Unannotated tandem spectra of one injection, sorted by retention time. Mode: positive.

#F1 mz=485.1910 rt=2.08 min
abundant [>40%]: [138.0561]
less abundant [10-40%]: [84.0454,126.0567,133.0969,144.0631,168.0619,186.0767,204.0860,213.0912,244.1312,373.1761,431.1948]
low abundance [<10%]: [98.0602,115.0945,127.0601,147.0740,173.0928,191.1035,244.1432,257.1169,324.0767,346.1845,373.1532,413.1699,425.2091,431.1285,474.2230,475.2262]

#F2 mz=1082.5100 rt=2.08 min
abundant [>40%]: [634.3002,801.3594]
less abundant [10-40%]: [545.2690,581.2575,616.3181,635.3198,742.3293,802.3671,813.0846,819.3891,880.4039,999.2089,1022.4473,1022.4819,1023.4416,1023.4741]
low abundance [<10%]: [151.1526,155.0863,652.2828,730.3173,743.3377,744.3491,747.3616,819.3607,879.3784,879.4213,964.1918,1044.3325]

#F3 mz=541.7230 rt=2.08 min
abundant [>40%]: [138.0535,138.0620,168.0657,204.0888,474.2214]
less abundant [10-40%]: [96.0419,96.0507,116.0749,126.0565,126.0622,127.0382,130.0531,133.0977,139.0590,149.0749,149.0865,169.0669,186.0799,187.0843,210.0892,213.0858,228.0973,251.1151,310.1426,342.1289,345.1753,373.1722,413.1666]

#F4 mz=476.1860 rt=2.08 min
abundant [>40%]: [138.0563]
less abundant [10-40%]: [126.0536,144.0632,174.0888,191.1033,204.0842,261.1226,334.1428,345.1796]
low abundance [<10%]: [84.0443,152.0505,213.1266,244.1239,259.9931,261.1312,273.0935,289.1314,310.1333,316.1279,319.1604,323.0410,326.0946,374.1907,412.1644,434.1631,435.1806,456.2210,460.1357]

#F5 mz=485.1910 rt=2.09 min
abundant [>40%]: [126.0574,138.0548]
less abundant [10-40%]: [126.0481,168.0654,186.0839,204.0883,213.0869,295.1152,327.1746,373.1769,474.2232]
low abundance [<10%]: [80.0579,84.0415,84.0518,130.0535,133.0940,139.0603,140.0626,143.0810,144.0678,186.0744,204.0802,211.1007,324.0791,345.1893,374.1779,431.1791,475.2278]

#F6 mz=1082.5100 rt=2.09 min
abundant [>40%]: [634.3093]
less abundant [10-40%]: [204.0998,228.1037,545.2596,583.2523,635.3025,658.2666,742.3623,743.3184,801.3491,801.3828,802.3763,1022.4431,1022.4743,1023.4638,1064.4902,1066.4600]
low abundance [<10%]: [204.0864,453.0843,575.9528,659.9975,707.5308,713.3118,803.6117,879.4285,994.4266,1023.5127,1063.0215]

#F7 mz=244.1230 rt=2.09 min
abundant [>40%]: [96.0453,97.0303]
less abundant [10-40%]: [84.0478,85.0284,98.0992,114.0943,115.0394,127.0396,130.1602,144.0631,145.0498,155.0569,163.1300]
low abundance [<10%]: [70.0677,79.0622,83.0475,84.0431,108.0484,121.0929,127.0489,132.0806,144.0732,155.0681,159.0906,171.0745,182.1235,216.0651,216.1210]

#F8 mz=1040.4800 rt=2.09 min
abundant [>40%]: [634.3032,1022.4459,1023.4741]
less abundant [10-40%]: [240.1541,634.2824,635.2880,635.3160,635.3352,773.1817,801.3639,802.3711,819.3696,837.3893,1022.4845,1023.4332]
low abundance [<10%]: [540.2101,598.2441,687.2986,731.1137,742.3354,743.3521,760.1403,837.3647,852.2369,934.4024,934.4581,942.8766,996.2109]

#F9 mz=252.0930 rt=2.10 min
abundant [>40%]: [149.0255,193.0507]
less abundant [10-40%]: [122.0934,150.0291]
low abundance [<10%]: [85.0285,109.0175,109.0629,111.0604,118.9984,120.0816,121.9966,131.0568,135.0509,136.0557,137.0806,148.1120,154.0677,162.0796,163.0805,175.0802,177.0881,177.1143,192.0779,192.1051,234.1158,234.1982,235.0957,235.1409]

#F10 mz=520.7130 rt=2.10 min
abundant [>40%]: [138.0556]
less abundant [10-40%]: [126.0527,126.0603,161.0877,168.0708,186.0814,186.0907,204.0889,244.1317,330.1637,342.1339,373.1731,474.2262]
low abundance [<10%]: [121.0448,124.0418,144.0637,186.0718,204.0783,213.0886,311.1416,314.1313,314.1433,315.1323,327.1116,332.1529,357.0372,387.1209,487.2492]

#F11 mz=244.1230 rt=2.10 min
abundant [>40%]: [96.0456]
less abundant [10-40%]: [84.0464,114.0972,115.0357,127.0402,138.0929,144.0665,162.0775,178.1226,226.1455]
low abundance [<10%]: [69.0357,83.0824,83.0899,97.0268,97.0319,97.0527,98.0642,99.0436,111.0450,112.1121,112.1226,115.0472,121.0790,140.1135,144.0578,145.0775,166.1242,226.1533]

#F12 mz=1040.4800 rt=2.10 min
abundant [>40%]: [634.3032,1022.4543,1023.4592]
less abundant [10-40%]: [635.3106,742.3376,801.3782,819.3642,819.3891,1023.4988,1024.4819]
low abundance [<10%]: [262.1663,541.1548,546.6379,571.0739,626.9946,637.2155,643.9155,686.0490,687.2800,731.3332,741.3452,760.6981,783.3632,830.7336,837.3655,859.2732,863.1557,1021.9042]

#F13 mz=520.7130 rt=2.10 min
abundant [>40%]: [138.0549]
less abundant [10-40%]: [126.0557,144.0681,155.0452,168.0661,186.0753,204.0862,213.0850,413.1794,474.2128]
low abundance [<10%]: [84.0443,126.0640,130.0490,133.0954,139.0574,187.0893,204.0990,235.0462,310.1437,316.1392,342.1258,346.1243,359.1934,371.1456,373.1700,373.1932,446.6607,461.1644]

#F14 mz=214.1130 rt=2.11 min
abundant [>40%]: [114.0569]
less abundant [10-40%]: [72.0451,83.0861,85.0275,85.0333,86.0605,92.0542,95.0484,104.0707,109.0664,132.0721]
low abundance [<10%]: [55.0553,65.0439,70.0638,86.0641,108.0459,110.0798,110.0868,122.0978,127.0568,132.0607,143.0397,152.0683,158.9768,169.0793,170.1035,186.0867,200.0743]

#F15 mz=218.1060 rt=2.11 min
abundant [>40%]: [145.0792]
less abundant [10-40%]: [146.0796,147.0948]
low abundance [<10%]: [84.0439,87.0404,88.0418,93.0457,98.0598,101.0132,103.0624,113.0246,116.0463,116.0542,118.0680,120.0836,123.0662,128.0441,141.0090,143.0653,147.1028,159.0539,159.1031,163.1039,164.0706,172.0587,173.0814,174.0614,201.0451]

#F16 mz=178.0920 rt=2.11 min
abundant [>40%]: [134.0970,135.1014]
less abundant [10-40%]: [91.0525,121.0889,132.0820,135.1101,145.0920]
low abundance [<10%]: [77.0357,91.0582,92.0623,93.0682,96.0855,107.0574,107.0708,114.9630,117.0610,118.0656,132.0461,136.1047,145.0730,145.0861,148.1132,148.1206,153.0103,160.1079,161.0701,161.1128,162.0854]

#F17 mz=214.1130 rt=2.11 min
abundant [>40%]: [72.0463,85.0278,85.0340,96.0452,114.0558,116.0736,132.0612,132.0698]
less abundant [10-40%]: [60.0452,69.0360,70.0697,73.0292,83.0788,83.0861,86.0569,86.0658,94.0650,95.0829,108.0861,110.0700,110.0968,114.0984,115.0379,124.1114,151.0138,156.1028,168.0994,170.1028]

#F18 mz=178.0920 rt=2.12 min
abundant [>40%]: [134.1024,135.1058]
less abundant [10-40%]: [91.0539,107.0731,121.0859,121.0962,122.0669,134.0921,135.0978]
low abundance [<10%]: [77.0382,78.0309,79.0463,90.0382,104.0486,106.0373,108.0204,117.0558,119.0712,120.0888,136.1016,144.0758,146.0870,149.1180,150.1105,160.1017,160.1129,161.0708,163.1049]

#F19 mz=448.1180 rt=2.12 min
abundant [>40%]: [145.0756,255.0788,267.0822,327.1198,346.1051]
less abundant [10-40%]: [134.0517,155.0556,199.0908,202.0743,205.0865,222.1048,238.0714,243.0756,254.1182,255.0692,256.0870,266.0909,267.0661,290.0805,297.0965,298.0865,309.0974,310.0892,327.1072,328.0948,328.1245,363.1289,413.1339]

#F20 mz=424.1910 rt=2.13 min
abundant [>40%]: [244.1517,244.1638,406.2150]
less abundant [10-40%]: [126.0561,226.1407,226.1503,262.1629,278.1476,347.1676,406.2002]
low abundance [<10%]: [96.0446,139.0819,156.1351,162.0796,187.0248,215.0554,245.1480,245.1611,263.0886,274.0782,277.1342,283.0736,300.0525,306.0461,309.0952,346.1507,351.0227,362.1232]

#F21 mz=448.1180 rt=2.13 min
abundant [>40%]: [267.0802,346.1033]
less abundant [10-40%]: [145.0781,153.0271,157.0821,158.1178,203.0802,227.0760,255.0780,261.0974,266.0962,298.0846,309.0972,327.1071,327.1262,328.0960,371.0383]
low abundance [<10%]: [185.0695,207.1063,211.0908,256.0734,266.0843,268.0728,280.0759,297.1006,327.0866,345.1105,363.1357]

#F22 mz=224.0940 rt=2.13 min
abundant [>40%]: [121.0290,165.0521]
less abundant [10-40%]: [91.0531,91.0578,95.0241,95.0294,95.0620,97.0742,120.0786,122.0636,122.0966,124.1132,132.0461,133.0675,142.9083,156.0825,160.1232,161.0886,165.0783,178.0950]
low abundance [<10%]: [106.0642,136.1055,147.0525,150.0827,165.0626,165.1152,174.0930,206.1160]

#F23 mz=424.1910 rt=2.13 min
abundant [>40%]: [244.1561]
less abundant [10-40%]: [244.1799,406.2072]
low abundance [<10%]: [100.0636,111.0510,112.1087,117.0590,137.1029,143.0837,162.0760,178.1222,226.1376,226.1472,245.1562,260.1031,262.1606,262.1736,272.9958,321.1544,335.1069,359.1514,407.2063]

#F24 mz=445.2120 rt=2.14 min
abundant [>40%]: [203.1517]
less abundant [10-40%]: [70.0671,102.0572,116.0687,186.1428,189.0603,226.1187,227.1156,243.1044,254.0938,259.0721,269.1220,277.0788,325.0878,427.2346]
low abundance [<10%]: [85.0329,144.0164,186.1218,226.1112,241.1255,246.0726,269.1362,287.1327,314.1894,339.1599,393.0994,402.1979,409.0667]

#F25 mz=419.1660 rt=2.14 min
abundant [>40%]: [138.0550]
less abundant [10-40%]: [116.0696,126.0544,130.0520,144.0695,161.0945,161.0995,168.0618,169.0278,233.0268,239.1110,345.1743,373.1742]
low abundance [<10%]: [84.0452,84.0850,96.0440,139.0552,145.0720,145.0809,178.1220,185.0867,204.9976,228.0508,258.1215,259.1133,271.0824,310.1511,379.0554]

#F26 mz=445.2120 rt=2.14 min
abundant [>40%]: [102.0558,115.0899,116.0719,203.1457,203.1565,207.1109,259.0759,325.1100]
less abundant [10-40%]: [84.0409,114.0544,158.0856,172.0727,187.0367,191.0491,201.0885,203.1636,204.1551,213.0208,215.0126,215.1228,224.1026,226.1176,243.0985,269.1334,287.1327,319.1033,325.0938,339.1766]

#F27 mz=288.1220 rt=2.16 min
abundant [>40%]: [112.1114,127.0391]
less abundant [10-40%]: [82.0305,100.0405,127.0318,127.0506,143.0464,146.0426,146.0506,189.0512,227.1426,228.1320,245.0488,245.1494]
low abundance [<10%]: [56.0525,70.0370,83.0882,97.0668,104.1067,114.0953,132.0424,141.0361,145.0636,174.0697,183.0894,190.0531,199.0906,230.1082]

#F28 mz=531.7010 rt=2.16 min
abundant [>40%]: [138.0559,204.0888]
less abundant [10-40%]: [126.0547,144.0648,144.0699,168.0629,187.0931,527.2394]
low abundance [<10%]: [85.0166,127.0427,127.0562,160.0832,169.0714,169.0786,186.0767,186.0855,186.9539,223.0906,241.0551,254.1638,315.1683,321.1231,328.6537,370.0881,379.6562,382.0389,470.1291,496.1786]

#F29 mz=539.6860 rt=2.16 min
abundant [>40%]: [138.0593,204.0900,301.1102]
less abundant [10-40%]: [126.0566,168.0674,186.0752,301.1223,337.1282,339.0363,399.0970,407.1226,512.1655,523.1899]
low abundance [<10%]: [139.0589,168.0585,205.1004,244.9866,260.0533,265.1003,274.0954,279.1032,292.9999,310.1704,328.1145,373.1747,391.1187,397.1522,496.1801]

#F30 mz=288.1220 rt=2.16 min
abundant [>40%]: [112.1114,127.0401]
less abundant [10-40%]: [100.0405,143.0468,146.0447,189.0482,245.1495]
low abundance [<10%]: [100.0510,100.1136,104.1087,128.0382,130.0620,134.0861,145.0680,158.0616,168.1097,169.0942,186.0297,189.0548,194.1243,198.0676,205.1144,211.0852,227.1446,228.1233,243.0782,245.0478,246.0490]

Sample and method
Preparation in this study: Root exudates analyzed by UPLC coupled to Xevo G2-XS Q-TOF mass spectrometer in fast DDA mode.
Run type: pooled QC
Data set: CoverCrop RootExudates LCMS/MS DDA
